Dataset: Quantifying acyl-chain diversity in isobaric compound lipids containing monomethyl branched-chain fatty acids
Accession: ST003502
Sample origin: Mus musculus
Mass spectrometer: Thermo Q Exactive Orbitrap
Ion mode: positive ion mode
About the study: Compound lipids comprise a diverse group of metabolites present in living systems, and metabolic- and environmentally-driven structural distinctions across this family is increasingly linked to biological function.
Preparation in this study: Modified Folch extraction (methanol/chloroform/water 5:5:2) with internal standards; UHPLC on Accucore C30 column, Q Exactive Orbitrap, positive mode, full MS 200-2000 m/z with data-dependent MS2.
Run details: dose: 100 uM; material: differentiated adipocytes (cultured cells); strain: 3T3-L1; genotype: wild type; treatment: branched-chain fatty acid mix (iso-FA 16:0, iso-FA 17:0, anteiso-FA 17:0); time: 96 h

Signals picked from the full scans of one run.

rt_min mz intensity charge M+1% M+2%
21.32 600.520 3.7e6 1 40 8
21.32 655.568 2.8e6 1 22 6
21.32 696.612 1.5e6 - - -
21.32 647.465 1.1e6 1 38 11
21.32 683.600 8.8e5 - - -
21.32 774.635 6.2e5 1 61 25
21.32 772.273 4.9e5 1 61 58
21.32 605.475 4.0e5 1 47 -
21.32 793.673 3.1e5 - - -
21.34 355.284 8.3e5 1 27 -
21.34 820.582 3.6e5 1 60 -
21.35 764.639 2.9e6 1 55 -
21.35 766.655 1.5e6 1 46 -
21.35 798.600 1.4e6 1 53 13
21.35 465.357 1.2e6 1 34 -
21.35 818.648 1.0e6 1 44 -
21.35 353.268 8.6e5 1 29 -
21.35 796.665 6.7e5 1 49 -
21.35 742.619 6.5e5 1 38 -
21.35 1265.847 4.5e5 1 64 -
21.35 493.388 4.3e5 1 31 -
21.35 1287.827 3.8e5 1 65 -
21.36 624.640 3.6e6 1 44 9
21.36 678.566 3.0e6 1 47 -
21.36 282.279 2.0e6 1 23 -
21.36 310.310 1.8e6 1 20 -
21.36 1152.108 1.7e6 1 85 36
21.36 609.604 1.0e6 - - -
21.36 972.735 8.8e5 1 67 17
21.36 770.600 8.5e5 1 42 -
21.36 994.716 8.0e5 1 64 25
21.36 792.671 6.3e5 - - -
21.36 603.522 6.1e5 1 36 -
21.36 549.488 6.0e5 1 42 -
21.36 281.295 5.5e5 1 17 -
21.36 706.598 5.1e5 - - -
21.36 683.522 5.0e5 - - -
21.36 824.652 5.0e5 1 51 -
21.36 309.326 4.4e5 1 31 -
21.36 714.565 4.0e5 - - -
21.36 662.572 3.9e5 1 47 -
21.36 1130.126 3.9e5 1 93 38
21.36 623.619 3.8e5 - - -
21.36 596.609 3.6e5 1 35 -
21.36 636.556 3.0e5 1 59 -
21.39 799.668 2.7e6 1 52 17
21.39 565.529 3.4e5 - - -
21.41 821.650 6.6e5 1 52 24
21.42 730.574 2.6e6 1 52 -
21.42 591.495 1.4e6 1 43 9
21.42 704.556 3.8e5 1 41 -
21.44 752.556 6.5e5 1 50 -
21.44 586.540 6.2e5 - - -
21.44 792.633 5.6e5 1 52 -
21.44 770.650 4.3e5 1 60 -
21.44 327.289 3.0e5 - - -
21.45 816.647 1.5e6 1 58 -
21.45 968.701 4.6e5 1 58 17
21.47 946.718 4.9e5 1 67 21
21.47 780.591 4.6e5 1 51 -
21.48 790.630 1.1e6 1 53 -
21.48 842.663 7.2e5 1 49 23
21.48 826.668 3.4e5 1 63 -
21.48 893.625 3.1e5 1 63 -
21.49 851.639 5.2e5 1 43 28
21.51 903.653 3.4e5 1 71 -
21.52 756.634 2.8e6 1 56 13
21.52 761.589 1.4e6 1 49 15
21.52 395.315 1.0e6 1 25 -
21.55 906.259 7.2e5 1 91 68
21.57 591.496 3.7e6 1 38 7
21.57 638.572 3.7e6 1 42 -
21.57 339.289 3.2e6 1 23 2
21.57 551.503 2.9e6 1 43 10
21.57 643.527 1.6e6 1 47 -
21.57 603.535 9.1e5 1 45 -
21.57 633.485 7.1e5 1 27 -
21.57 607.469 4.8e5 1 33 -
21.57 796.664 4.8e5 1 44 -
21.58 577.519 3.4e6 1 42 9
21.58 662.571 3.1e6 1 44 11
21.58 586.540 3.0e6 1 38 -
21.58 782.605 1.8e6 1 64 -
21.58 667.529 1.5e6 1 41 11
21.58 757.595 1.4e6 1 55 18
21.58 595.529 8.4e5 1 45 -
21.58 732.584 5.4e5 1 58 17
21.58 561.487 4.2e5 1 40 -
21.58 804.587 3.8e5 1 50 -
21.58 569.513 3.2e5 1 45 -
21.60 752.639 3.0e6 1 55 20
21.60 381.299 1.7e6 1 24 -
21.60 687.496 1.1e6 1 46 -
21.60 535.472 9.9e5 1 37 -
21.60 808.622 7.9e5 - - -
21.60 341.305 6.2e5 1 24 -
21.60 774.600 4.9e5 - - -
21.60 760.584 4.9e5 - - -
21.60 690.566 4.6e5 1 52 -
21.60 453.357 4.2e5 1 34 -
21.60 781.674 3.8e5 - - -
21.61 726.623 2.2e6 1 53 16
21.61 768.634 1.1e6 1 62 -
21.61 716.581 5.5e5 1 45 31
21.61 794.650 4.2e5 1 69 -
21.62 728.581 7.1e5 1 48 -
21.62 773.591 4.7e5 - - -
21.65 810.682 3.6e6 1 56 15
21.67 792.671 2.4e6 1 46 -
21.67 778.655 7.1e5 1 55 -
21.67 630.618 5.1e5 1 44 -
21.67 575.501 3.3e5 - - -
21.67 846.291 3.2e5 - - -
21.68 367.284 2.2e6 1 21 -
21.68 661.480 1.6e6 1 46 -
21.68 369.299 1.3e6 1 21 -
21.68 549.487 1.2e6 1 37 -
21.68 827.700 1.0e6 1 53 19
21.68 355.284 3.6e5 1 29 -
21.68 602.586 3.5e5 1 47 -
21.68 341.268 3.1e5 - - -
21.68 620.597 3.0e5 1 53 -
21.68 1035.783 3.0e5 1 70 39
21.70 619.490 9.6e5 1 37 -
21.70 693.583 9.0e5 - - -
21.70 548.503 3.0e5 - - -
21.71 531.440 7.6e5 1 38 -
21.71 832.702 5.2e5 1 55 -
21.74 835.666 2.7e6 1 55 20
21.74 579.582 1.7e6 1 43 9
21.74 680.701 9.7e5 1 50 12
21.75 576.571 1.4e6 1 44 -
21.75 594.582 9.4e5 1 47 -
21.75 760.584 8.4e5 - - -
21.75 604.602 5.4e5 1 60 -
21.75 732.553 4.7e5 - - -
21.75 796.621 4.5e5 - - -
21.75 746.568 4.3e5 - - -
21.75 797.625 4.2e5 - - -
21.75 616.564 3.6e5 1 45 -
21.75 622.613 3.2e5 - - -
21.77 766.655 3.3e6 1 50 -
21.77 646.613 2.8e6 1 44 -
21.77 628.602 2.7e6 1 55 -
21.77 626.572 2.1e6 1 44 -
21.77 692.582 1.6e6 - - -
21.77 605.511 1.4e6 1 38 9
21.77 631.527 1.4e6 1 43 9
21.77 600.555 1.1e6 1 50 17
21.77 565.519 1.0e6 1 44 -
21.77 327.289 8.8e5 1 17 -
21.77 591.534 8.0e5 1 36 -
21.81 521.456 3.9e5 - - -
21.83 640.623 1.3e6 1 41 11
21.83 808.702 1.3e6 1 56 -
21.83 782.650 5.2e5 1 59 -
21.83 519.440 4.7e5 - - -
21.84 980.277 4.6e5 1 73 66
21.84 548.475 3.5e5 - - -
21.84 787.641 3.0e5 1 69 -
21.86 704.582 8.0e5 1 50 -
21.86 789.683 6.6e5 1 57 18
21.87 602.587 1.6e6 1 41 8
21.87 730.598 8.1e5 1 48 -
21.87 367.284 4.7e5 1 21 -
21.87 642.580 4.2e5 - - -
21.87 800.649 3.0e5 1 78 -
21.89 832.664 1.4e6 1 57 23
21.89 620.597 1.3e6 1 45 -
21.89 810.680 1.0e6 1 51 -
21.91 706.597 2.8e6 1 52 -
21.91 736.644 2.6e6 - - -
21.91 792.671 9.5e5 1 66 -
21.91 828.678 4.2e5 - - -
21.93 750.660 2.4e6 1 48 -
21.93 467.372 1.5e6 1 32 8
21.93 409.331 1.4e6 1 26 -
21.93 701.511 1.4e6 1 56 17
21.93 768.666 8.5e5 1 43 -
21.93 575.502 7.9e5 1 49 -
21.93 805.652 5.2e5 - - -
21.93 637.540 3.5e5 1 63 -
21.93 1050.802 3.2e5 1 51 -
21.93 831.667 3.1e5 - - -
21.94 549.487 3.7e6 1 42 -
21.94 675.496 3.4e6 1 48 14
21.94 745.594 2.1e6 1 53 14
21.94 823.666 1.1e6 1 44 27
21.94 523.471 5.5e5 1 37 -
21.94 806.687 5.1e5 1 78 -
21.94 1322.072 4.9e5 1 91 46
21.94 727.507 3.6e5 1 56 -
21.96 1296.055 1.1e6 1 105 45
21.96 717.481 3.4e5 - - -
21.96 786.681 3.2e5 1 61 -
21.96 649.481 3.1e5 - - -
21.97 1049.799 4.2e5 - - -
21.99 493.388 5.6e5 1 34 -
22.00 771.610 1.2e6 1 53 21
22.00 616.603 8.0e5 1 44 -
